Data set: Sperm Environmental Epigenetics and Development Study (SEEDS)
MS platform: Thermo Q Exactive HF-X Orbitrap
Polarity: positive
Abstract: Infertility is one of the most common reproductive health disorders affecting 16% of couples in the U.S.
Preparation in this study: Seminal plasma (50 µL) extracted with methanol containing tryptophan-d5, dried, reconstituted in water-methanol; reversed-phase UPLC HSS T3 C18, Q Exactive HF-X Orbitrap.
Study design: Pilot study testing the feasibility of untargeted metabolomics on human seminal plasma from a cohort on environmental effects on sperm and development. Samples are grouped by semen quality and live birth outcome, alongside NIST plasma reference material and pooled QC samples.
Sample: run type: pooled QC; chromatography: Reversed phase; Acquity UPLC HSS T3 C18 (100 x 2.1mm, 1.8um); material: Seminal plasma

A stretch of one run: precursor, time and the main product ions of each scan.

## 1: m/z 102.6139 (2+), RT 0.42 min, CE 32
57.058 <23>
58.065 <37>
70.065 <4>
71.073 <100>
71.574 <10>
72.081 <50>
73.084 <2>
84.081 <22>
85.089 <43>
85.591 <7>
112.112 <40>
113.116 <3>
129.139 <6>

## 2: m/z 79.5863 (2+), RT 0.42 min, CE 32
55.055 <13>
56.050 <9>
57.058 <75>
57.560 <5>
58.065 <20>
68.050 <2>
70.065 <27>
71.073 <7>
72.081 <16>
82.065 <5>
84.081 <100>
85.084 <4>
112.113 <10>

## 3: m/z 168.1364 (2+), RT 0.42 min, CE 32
58.065 <13>
71.929 <12>
72.937 <14>
84.081 <12>
89.940 <13>
90.948 <11>
98.097 <24>
105.935 <100>
112.112 <27>
117.935 <17>
123.945 <23>
129.139 <11>
146.081 <20>
149.961 <78>

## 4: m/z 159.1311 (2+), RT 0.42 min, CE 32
58.065 <18>
80.945 <24>
84.081 <18>
98.097 <39>
98.956 <14>
112.112 <38>
112.972 <19>
116.966 <45>
129.139 <18>
130.982 <100>
144.998 <62>
145.969 <13>
146.081 <23>
156.997 <24>

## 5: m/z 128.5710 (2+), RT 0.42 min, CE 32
58.065 <7>
72.081 <18>
84.081 <16>
112.112 <100>

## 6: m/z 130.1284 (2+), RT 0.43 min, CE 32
58.065 <8>
59.069 <3>
71.074 <3>
72.081 <11>
73.084 <9>
84.045 <4>
84.081 <11>
84.960 <6>
85.084 <10>
98.097 <4>
112.112 <11>
113.116 <100>

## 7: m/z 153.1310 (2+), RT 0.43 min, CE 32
69.034 <18>
69.070 <21>
84.960 <36>
91.940 <17>
93.070 <25>
95.086 <40>
97.065 <100>
104.948 <47>
106.964 <43>
107.086 <39>
109.101 <48>
112.112 <23>
135.117 <62>
135.946 <63>

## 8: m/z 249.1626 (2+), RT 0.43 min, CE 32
57.034 <17>
60.045 <31>
73.029 <55>
84.081 <100>
106.050 <14>
110.071 <99>
112.112 <19>
127.123 <17>
129.103 <70>
129.138 <32>
165.131 <18>
166.096 <17>
216.133 <15>
239.114 <15>

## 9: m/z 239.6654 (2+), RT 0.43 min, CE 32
73.028 <25>
82.065 <26>
84.081 <91>
98.096 <24>
110.071 <38>
112.076 <39>
112.112 <24>
126.091 <32>
129.139 <26>
139.123 <88>
142.087 <26>
157.134 <71>
160.097 <100>
163.108 <31>

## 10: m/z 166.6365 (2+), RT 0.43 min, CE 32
58.065 <35>
72.081 <22>
84.044 <65>
84.081 <43>
85.089 <47>
86.060 <73>
98.060 <21>
98.096 <20>
110.097 <23>
112.112 <94>
129.139 <68>
130.050 <28>
149.610 <100>
187.108 <21>

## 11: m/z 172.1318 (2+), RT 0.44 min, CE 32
58.065 <18>
61.040 <25>
72.081 <33>
80.945 <19>
84.081 <22>
86.097 <20>
98.097 <100>
103.123 <56>
112.114 <28>
116.966 <23>
129.139 <14>
133.603 <15>
159.013 <34>
159.985 <16>

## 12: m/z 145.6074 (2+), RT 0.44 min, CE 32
58.066 <4>
72.081 <100>
75.092 <8>
84.081 <3>
112.112 <42>
129.139 <27>

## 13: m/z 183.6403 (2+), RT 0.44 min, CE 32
58.065 <42>
69.033 <25>
72.081 <22>
84.081 <54>
85.028 <17>
97.028 <25>
98.096 <75>
103.123 <34>
112.112 <100>
126.607 <33>
129.139 <59>
147.613 <19>
158.081 <24>
176.091 <27>

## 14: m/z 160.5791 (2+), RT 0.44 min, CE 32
58.065 <30>
70.029 <38>
72.081 <87>
84.081 <42>
84.960 <100>
102.948 <26>
112.112 <63>
113.116 <21>
129.139 <37>
130.143 <24>
131.982 <27>
132.981 <22>
143.611 <53>
146.994 <36>

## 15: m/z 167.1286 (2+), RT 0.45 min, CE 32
58.066 <42>
84.045 <61>
84.081 <48>
84.960 <28>
85.089 <39>
86.060 <72>
98.096 <22>
105.935 <28>
112.112 <100>
129.139 <64>
130.050 <28>
144.599 <33>
149.610 <88>
158.615 <96>

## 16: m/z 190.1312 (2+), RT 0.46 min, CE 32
58.065 <30>
72.081 <23>
81.034 <24>
84.081 <78>
97.028 <23>
98.096 <98>
103.123 <49>
110.072 <67>
112.112 <65>
129.139 <32>
155.153 <23>
163.607 <30>
172.061 <100>
176.098 <36>

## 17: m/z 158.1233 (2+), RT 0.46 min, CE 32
58.065 <23>
70.065 <57>
72.081 <93>
84.081 <85>
85.089 <19>
89.107 <100>
96.963 <78>
98.096 <26>
112.112 <48>
115.123 <16>
129.139 <16>
130.982 <27>
144.997 <16>
149.610 <26>

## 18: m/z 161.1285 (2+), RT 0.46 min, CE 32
56.965 <7>
72.081 <9>
84.080 <6>
84.944 <15>
84.960 <63>
98.960 <100>
99.961 <7>
100.939 <9>
112.112 <6>
115.007 <6>
128.934 <8>
133.017 <13>
142.949 <14>
143.610 <9>

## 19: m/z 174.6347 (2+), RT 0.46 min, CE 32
58.065 <36>
69.033 <21>
70.065 <12>
72.081 <20>
84.081 <50>
86.097 <13>
97.028 <21>
98.096 <74>
103.123 <20>
112.112 <100>
129.139 <47>
155.154 <13>
156.618 <13>
158.082 <16>

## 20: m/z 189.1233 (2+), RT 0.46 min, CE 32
58.065 <29>
72.081 <53>
84.081 <100>
84.944 <27>
84.960 <56>
98.096 <56>
98.960 <75>
112.113 <89>
128.934 <33>
129.139 <64>
142.949 <29>
146.944 <30>
160.961 <24>
214.071 <25>

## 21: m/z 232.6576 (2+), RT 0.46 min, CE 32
84.960 <39>
126.091 <13>
143.118 <17>
158.927 <60>
160.097 <24>
163.108 <9>
176.935 <33>
186.923 <35>
194.944 <12>
200.973 <35>
204.933 <33>
214.918 <39>
218.984 <100>
250.937 <36>

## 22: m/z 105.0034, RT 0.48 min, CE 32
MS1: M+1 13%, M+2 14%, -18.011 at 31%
68.982 <100>
69.983 <4>
86.993 <46>
105.003 <8>

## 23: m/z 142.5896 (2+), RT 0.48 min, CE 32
67.054 <6>
83.042 <20>
83.059 <4>
84.081 <30>
84.944 <8>
85.065 <4>
98.960 <21>
100.939 <5>
110.071 <100>
111.074 <9>
128.934 <4>
130.086 <7>
155.093 <6>
156.077 <7>

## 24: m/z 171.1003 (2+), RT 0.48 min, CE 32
84.081 <100>
84.960 <5>
85.085 <4>
88.953 <9>
110.071 <34>
122.071 <6>
139.584 <5>
150.066 <4>
156.077 <33>
162.586 <8>
167.093 <15>
178.061 <6>
195.088 <20>
213.098 <29>

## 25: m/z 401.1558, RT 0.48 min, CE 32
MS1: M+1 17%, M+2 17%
212.163 <3>
230.930 <3>
240.953 <18>
243.203 <6>
256.931 <5>
258.929 <7>
271.198 <100>
276.934 <4>
287.175 <69>
354.934 <12>
372.942 <27>
373.944 <5>
390.921 <10>
401.155 <21>

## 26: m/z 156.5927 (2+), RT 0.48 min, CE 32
60.056 <11>
70.065 <57>
84.944 <11>
84.960 <12>
95.060 <8>
100.939 <9>
104.066 <17>
110.071 <100>
111.079 <20>
112.087 <14>
112.112 <7>
127.069 <14>
133.590 <33>
175.119 <12>

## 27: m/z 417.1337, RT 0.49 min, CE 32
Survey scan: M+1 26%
188.919 <6>
206.929 <4>
228.936 <9>
232.927 <4>
256.931 <48>
274.943 <21>
287.176 <100>
320.909 <6>
370.911 <38>
371.913 <5>
388.922 <48>
389.923 <5>
406.902 <4>
417.132 <9>

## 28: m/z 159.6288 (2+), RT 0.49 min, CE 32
64.937 <4>
70.029 <4>
82.947 <17>
96.963 <100>
98.942 <10>
108.926 <6>
110.942 <3>
112.112 <5>
113.045 <3>
126.937 <10>
129.139 <4>
131.055 <4>
140.952 <21>
141.039 <3>

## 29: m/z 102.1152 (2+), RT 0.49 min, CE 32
57.058 <21>
58.065 <40>
70.066 <3>
71.073 <100>
71.575 <8>
71.952 <2>
72.081 <49>
73.085 <3>
84.081 <20>
84.960 <18>
85.089 <43>
85.590 <4>
112.112 <37>
129.139 <5>

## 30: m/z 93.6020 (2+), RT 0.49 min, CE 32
55.055 <2>
57.058 <42>
58.065 <21>
70.065 <9>
71.073 <100>
71.575 <7>
72.081 <31>
84.081 <21>
85.089 <11>
112.112 <44>

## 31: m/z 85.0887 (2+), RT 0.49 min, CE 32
55.055 <16>
56.050 <14>
56.965 <22>
57.058 <61>
57.559 <5>
58.065 <12>
70.065 <50>
71.073 <100>
71.575 <8>
71.952 <97>
72.081 <8>
85.089 <8>
102.972 <5>
112.112 <48>

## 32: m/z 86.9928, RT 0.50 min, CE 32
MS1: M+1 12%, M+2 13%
68.982 <100>
86.993 <33>

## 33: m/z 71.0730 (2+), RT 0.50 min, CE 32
53.053 <3>
55.055 <100>
56.050 <51>
57.058 <73>
57.559 <5>
58.066 <23>
67.054 <15>
68.049 <12>
69.057 <4>
71.074 <19>
82.065 <19>
83.085 <7>
84.081 <86>
112.112 <36>

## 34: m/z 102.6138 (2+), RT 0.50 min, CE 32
57.058 <23>
58.065 <36>
70.066 <3>
71.073 <92>
71.574 <9>
71.952 <11>
72.081 <48>
84.081 <21>
84.960 <100>
85.089 <38>
85.590 <4>
112.112 <35>
113.114 <3>
129.140 <5>

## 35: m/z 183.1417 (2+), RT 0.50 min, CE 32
58.066 <41>
69.034 <25>
84.081 <62>
86.060 <18>
97.029 <22>
98.096 <61>
103.124 <28>
112.112 <100>
126.606 <37>
129.139 <65>
147.614 <21>
156.618 <18>
158.083 <24>
176.092 <33>

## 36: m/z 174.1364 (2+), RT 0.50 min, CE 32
58.065 <37>
72.081 <22>
84.081 <54>
84.944 <35>
84.960 <32>
98.096 <73>
98.960 <64>
100.939 <22>
103.123 <21>
112.112 <100>
128.934 <56>
129.139 <53>
142.950 <22>
176.092 <26>

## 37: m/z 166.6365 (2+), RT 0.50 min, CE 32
58.066 <4>
84.045 <6>
84.081 <4>
84.960 <100>
85.089 <4>
86.060 <7>
102.970 <5>
112.112 <9>
116.985 <3>
129.139 <6>
130.965 <13>
148.976 <6>
149.610 <9>
158.615 <4>

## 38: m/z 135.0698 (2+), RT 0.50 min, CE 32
70.980 <39>
84.081 <17>
84.960 <100>
88.953 <16>
88.990 <27>
89.106 <5>
98.096 <11>
103.005 <5>
107.002 <10>
113.549 <6>
116.986 <15>
149.576 <5>
195.046 <7>
226.087 <5>

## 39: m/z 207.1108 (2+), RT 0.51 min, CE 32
84.044 <43>
84.081 <66>
84.960 <38>
102.055 <38>
110.071 <100>
129.103 <21>
130.050 <36>
161.012 <23>
184.109 <26>
188.955 <83>
192.985 <49>
198.106 <15>
207.111 <27>
221.142 <18>

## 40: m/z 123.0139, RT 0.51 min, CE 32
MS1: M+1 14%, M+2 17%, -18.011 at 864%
68.982 <59>
84.083 <30>
86.993 <100>
95.049 <32>

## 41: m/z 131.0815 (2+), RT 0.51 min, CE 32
64.563 <3>
71.952 <2>
78.560 <10>
84.081 <13>
84.928 <5>
84.960 <100>
85.084 <5>
86.943 <7>
91.052 <4>
101.563 <7>
102.938 <6>
112.922 <3>
129.102 <4>
147.114 <2>

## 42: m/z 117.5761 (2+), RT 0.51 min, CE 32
56.965 <2>
60.045 <6>
70.980 <5>
71.952 <6>
72.081 <2>
84.081 <13>
84.960 <100>
100.112 <6>
130.087 <3>

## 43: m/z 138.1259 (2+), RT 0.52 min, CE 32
58.066 <32>
72.081 <43>
84.045 <70>
84.081 <100>
84.960 <62>
85.088 <15>
86.060 <26>
88.953 <16>
92.949 <15>
98.097 <23>
106.590 <14>
112.112 <48>
129.139 <18>
130.086 <43>

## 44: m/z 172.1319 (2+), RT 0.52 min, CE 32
61.040 <11>
82.947 <49>
84.081 <23>
84.960 <9>
96.963 <100>
98.096 <9>
98.942 <31>
112.113 <12>
125.089 <14>
126.937 <58>
133.603 <10>
140.953 <28>
144.948 <36>
158.963 <25>

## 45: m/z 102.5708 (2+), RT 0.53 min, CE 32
56.965 <3>
58.066 <3>
71.073 <8>
71.952 <10>
72.081 <4>
84.081 <3>
84.960 <100>
85.089 <3>
112.113 <4>

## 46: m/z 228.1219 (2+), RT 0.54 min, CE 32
84.081 <11>
84.960 <5>
85.084 <4>
88.039 <7>
90.977 <100>
91.980 <43>
92.981 <5>
110.071 <6>
156.076 <6>
158.965 <7>
159.968 <14>
210.097 <11>
213.098 <7>
229.999 <10>

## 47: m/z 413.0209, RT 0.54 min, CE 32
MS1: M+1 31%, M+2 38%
170.945 <3>
188.956 <6>
191.077 <26>
233.024 <28>
249.018 <16>
277.014 <100>
281.029 <13>
282.905 <5>
299.040 <31>
317.051 <51>
367.069 <4>
368.059 <4>
385.089 <4>
413.015 <19>

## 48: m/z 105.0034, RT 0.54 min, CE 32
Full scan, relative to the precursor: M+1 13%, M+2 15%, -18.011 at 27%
58.049 <4>
68.982 <100>
69.983 <5>
86.993 <57>
105.003 <10>

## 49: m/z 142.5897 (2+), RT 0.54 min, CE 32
66.934 <7>
67.055 <6>
83.042 <19>
84.081 <28>
84.944 <13>
98.959 <37>
100.940 <9>
110.071 <100>
110.924 <5>
111.074 <10>
128.934 <9>
130.087 <8>
155.094 <6>
156.077 <7>

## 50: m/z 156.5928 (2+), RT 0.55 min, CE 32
95.060 <5>
110.071 <100>
111.075 <6>

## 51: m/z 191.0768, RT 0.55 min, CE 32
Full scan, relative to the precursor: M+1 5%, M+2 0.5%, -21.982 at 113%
122.925 <1>
191.077 <100>

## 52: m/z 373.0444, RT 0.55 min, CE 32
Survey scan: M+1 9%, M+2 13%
90.977 <3>
106.951 <4>
122.925 <2>
191.077 <100>
236.910 <4>
237.070 <53>
288.092 <4>
304.898 <5>
305.054 <24>
305.120 <39>

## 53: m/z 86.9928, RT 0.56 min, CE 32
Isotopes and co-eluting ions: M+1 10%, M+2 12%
68.982 <100>
86.993 <40>

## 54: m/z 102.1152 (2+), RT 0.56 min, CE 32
56.965 <3>
57.058 <3>
58.065 <5>
69.983 <3>
71.073 <14>
71.952 <10>
72.081 <7>
84.081 <15>
84.929 <3>
84.960 <100>
85.089 <7>
112.112 <5>

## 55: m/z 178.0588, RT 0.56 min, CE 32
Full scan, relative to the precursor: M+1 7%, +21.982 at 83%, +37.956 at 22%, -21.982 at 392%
133.037 <16>
178.059 <100>

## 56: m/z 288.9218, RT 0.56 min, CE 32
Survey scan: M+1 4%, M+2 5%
90.977 <100>
106.951 <4>
220.935 <50>

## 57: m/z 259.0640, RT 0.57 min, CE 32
122.925 <51>
191.077 <100>

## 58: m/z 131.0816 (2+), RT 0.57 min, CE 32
64.563 <6>
78.560 <14>
84.081 <43>
84.927 <7>
84.960 <12>
85.084 <100>
86.943 <11>
91.052 <3>
101.563 <12>
102.938 <10>
129.103 <6>
147.113 <2>
157.099 <3>
185.093 <2>

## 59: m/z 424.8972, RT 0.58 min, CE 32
90.977 <94>
106.951 <18>
158.965 <4>
164.930 <5>
174.939 <4>
186.913 <4>
191.078 <5>
200.041 <6>
220.934 <100>
220.984 <5>
257.063 <40>
288.922 <77>
305.117 <11>
356.142 <23>

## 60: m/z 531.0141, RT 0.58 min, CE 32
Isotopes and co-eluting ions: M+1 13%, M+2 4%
106.951 <2>
122.925 <13>
190.914 <2>
191.077 <100>
242.925 <4>
258.899 <5>
259.064 <6>
327.051 <26>

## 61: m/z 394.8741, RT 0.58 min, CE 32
106.951 <5>
122.925 <61>
164.930 <5>
174.938 <3>
180.904 <4>
190.912 <7>
191.077 <100>
214.947 <3>
238.968 <7>
258.898 <4>
259.065 <5>
302.967 <3>
326.000 <7>
327.056 <5>

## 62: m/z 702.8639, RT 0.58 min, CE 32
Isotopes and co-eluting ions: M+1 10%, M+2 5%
90.977 <36>
122.925 <4>
158.964 <41>
191.077 <4>
207.051 <2>
226.952 <100>
294.939 <7>
362.926 <28>
430.915 <10>

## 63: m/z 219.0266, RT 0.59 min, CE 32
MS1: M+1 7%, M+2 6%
62.982 <5>
80.948 <3>
82.945 <100>
86.993 <5>
90.977 <31>
159.051 <54>
177.061 <30>
202.057 <4>

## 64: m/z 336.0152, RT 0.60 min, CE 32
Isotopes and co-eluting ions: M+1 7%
120.003 <3>
150.014 <28>
180.904 <13>
199.993 <7>
200.040 <100>
202.886 <3>
216.014 <7>
267.978 <2>
278.093 <2>

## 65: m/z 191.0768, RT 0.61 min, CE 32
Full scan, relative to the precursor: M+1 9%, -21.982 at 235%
62.982 <8>
173.030 <50>
185.974 <5>
191.078 <100>

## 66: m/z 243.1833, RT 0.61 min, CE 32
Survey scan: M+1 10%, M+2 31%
104.107 <100>
110.071 <5>

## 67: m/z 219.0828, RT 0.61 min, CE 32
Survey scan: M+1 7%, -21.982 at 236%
62.982 <3>
84.081 <2>
85.084 <3>
86.993 <4>
149.979 <1>
159.050 <43>
177.061 <24>
202.057 <3>
202.126 <2>
219.083 <100>

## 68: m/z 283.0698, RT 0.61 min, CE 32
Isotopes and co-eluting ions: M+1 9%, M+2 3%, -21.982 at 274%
152.960 <1>
239.043 <1>
283.070 <100>

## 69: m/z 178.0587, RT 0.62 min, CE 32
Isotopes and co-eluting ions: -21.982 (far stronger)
54.874 <90>
62.397 <100>
82.610 <98>
113.233 <96>

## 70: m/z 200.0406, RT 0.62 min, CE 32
58.400 <92>
99.619 <99>
109.602 <100>
114.278 <92>
154.427 <99>

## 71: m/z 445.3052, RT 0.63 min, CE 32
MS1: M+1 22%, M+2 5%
104.107 <100>

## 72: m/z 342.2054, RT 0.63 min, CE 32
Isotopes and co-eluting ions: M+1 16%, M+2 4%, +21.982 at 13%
104.107 <100>

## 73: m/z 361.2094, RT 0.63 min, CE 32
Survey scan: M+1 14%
104.107 <100>

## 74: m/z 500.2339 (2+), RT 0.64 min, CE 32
110.071 <45>
133.061 <18>
239.106 <62>
244.092 <11>
253.093 <9>
261.086 <72>
262.090 <79>
385.699 <23>
436.186 <7>
491.231 <8>
491.722 <15>
500.234 <100>
518.308 <7>
633.333 <7>

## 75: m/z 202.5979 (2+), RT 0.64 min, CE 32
58.065 <3>
84.044 <16>
84.081 <12>
112.086 <3>
112.112 <63>
129.103 <6>
129.139 <100>
130.050 <11>
139.050 <3>
150.018 <4>
175.119 <4>
185.056 <6>
185.094 <3>
258.145 <4>

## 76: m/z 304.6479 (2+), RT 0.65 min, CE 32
56.050 <14>
74.060 <63>
84.044 <24>
84.081 <25>
129.102 <100>
140.071 <16>
185.092 <12>
203.103 <46>
216.134 <28>
231.097 <16>
295.641 <16>
304.648 <17>
378.199 <44>
507.243 <11>

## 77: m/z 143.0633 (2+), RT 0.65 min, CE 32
70.730 <16>
84.044 <83>
98.060 <21>
110.071 <73>
115.087 <20>
120.061 <76>
125.024 <21>
126.090 <26>
143.060 <36>
156.077 <100>
163.544 <17>

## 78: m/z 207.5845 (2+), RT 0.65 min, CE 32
60.045 <16>
74.060 <14>
84.044 <100>
102.055 <11>
110.072 <24>
120.066 <31>
130.050 <15>
148.061 <7>
156.077 <25>
189.087 <17>
189.574 <13>
221.103 <18>
249.098 <34>
267.109 <34>

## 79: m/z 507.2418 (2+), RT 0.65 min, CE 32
84.081 <7>
110.071 <50>
129.102 <8>
253.093 <9>
328.659 <8>
392.706 <27>
393.209 <8>
443.196 <8>
498.239 <9>
498.730 <17>
499.229 <6>
507.242 <100>
532.320 <6>
647.347 <9>

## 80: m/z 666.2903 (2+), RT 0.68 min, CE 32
93.045 <3>
110.071 <65>
129.102 <6>
152.082 <3>
167.093 <4>
195.088 <7>
225.098 <10>
276.155 <5>
468.180 <3>
592.763 <7>
593.260 <3>
657.287 <14>
657.787 <8>
666.294 <100>

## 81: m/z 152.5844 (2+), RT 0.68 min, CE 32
56.050 <15>
60.056 <12>
70.065 <18>
84.044 <86>
85.029 <13>
98.066 <9>
112.087 <14>
116.071 <16>
121.068 <26>
129.582 <16>
130.099 <7>
158.093 <9>
175.119 <100>
176.122 <7>

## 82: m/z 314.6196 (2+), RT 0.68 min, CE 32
70.029 <24>
84.044 <64>
84.081 <30>
88.039 <100>
110.071 <92>
133.061 <34>
269.812 <25>
282.472 <52>
282.806 <30>
284.669 <24>
302.151 <25>
339.692 <24>
340.187 <35>
404.216 <26>

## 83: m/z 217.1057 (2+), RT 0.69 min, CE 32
70.065 <6>
84.044 <100>
102.055 <8>
116.071 <9>
143.580 <5>
154.062 <4>
158.092 <4>
175.119 <27>
199.096 <19>
227.101 <4>
269.122 <4>
286.151 <48>
287.151 <6>
304.162 <20>

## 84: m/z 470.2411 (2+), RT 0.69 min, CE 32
84.044 <8>
88.040 <9>
101.071 <9>
110.071 <20>
129.102 <8>
133.061 <20>
244.093 <10>
404.218 <6>
412.722 <7>
425.712 <6>
431.273 <12>
461.731 <8>
470.242 <100>
568.333 <10>

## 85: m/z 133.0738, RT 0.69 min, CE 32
87.056 <2>
88.060 <3>
90.055 <54>
91.059 <100>
115.070 <4>
116.053 <2>

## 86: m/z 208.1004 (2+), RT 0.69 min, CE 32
70.065 <7>
84.044 <100>
112.087 <4>
116.071 <10>
143.579 <5>
154.062 <5>
158.092 <4>
175.119 <24>
199.095 <5>
227.102 <4>
269.126 <4>
286.151 <38>
287.148 <5>
304.162 <15>

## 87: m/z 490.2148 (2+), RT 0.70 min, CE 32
84.045 <10>
84.081 <23>
88.039 <13>
110.071 <45>
129.102 <27>
133.061 <31>
167.093 <9>
195.088 <18>
244.092 <13>
276.155 <14>
416.688 <16>
481.209 <11>
481.708 <8>
490.215 <100>

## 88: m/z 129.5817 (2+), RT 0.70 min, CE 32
56.050 <4>
60.056 <2>
70.065 <4>
83.060 <71>
84.045 <100>
84.081 <16>
112.112 <7>
116.070 <3>
175.119 <3>

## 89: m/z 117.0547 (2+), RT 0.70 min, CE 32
57.034 <24>
58.066 <41>
59.073 <84>
69.034 <100>
71.049 <44>
71.069 <33>
72.081 <29>
73.028 <57>
85.029 <14>
87.044 <14>
99.044 <33>
100.077 <20>
100.112 <37>
117.055 <27>

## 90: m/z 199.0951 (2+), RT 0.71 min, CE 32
70.065 <9>
84.044 <100>
85.048 <3>
112.087 <5>
115.087 <3>
116.071 <11>
154.061 <7>
175.118 <5>
181.062 <4>
227.102 <7>
252.097 <5>
269.123 <7>
286.151 <46>
287.153 <6>

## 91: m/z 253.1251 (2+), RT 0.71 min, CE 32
70.065 <3>
74.060 <4>
84.045 <3>
110.071 <100>
111.075 <5>
116.071 <13>
129.102 <2>
138.066 <8>
156.077 <18>
235.119 <79>
236.122 <9>
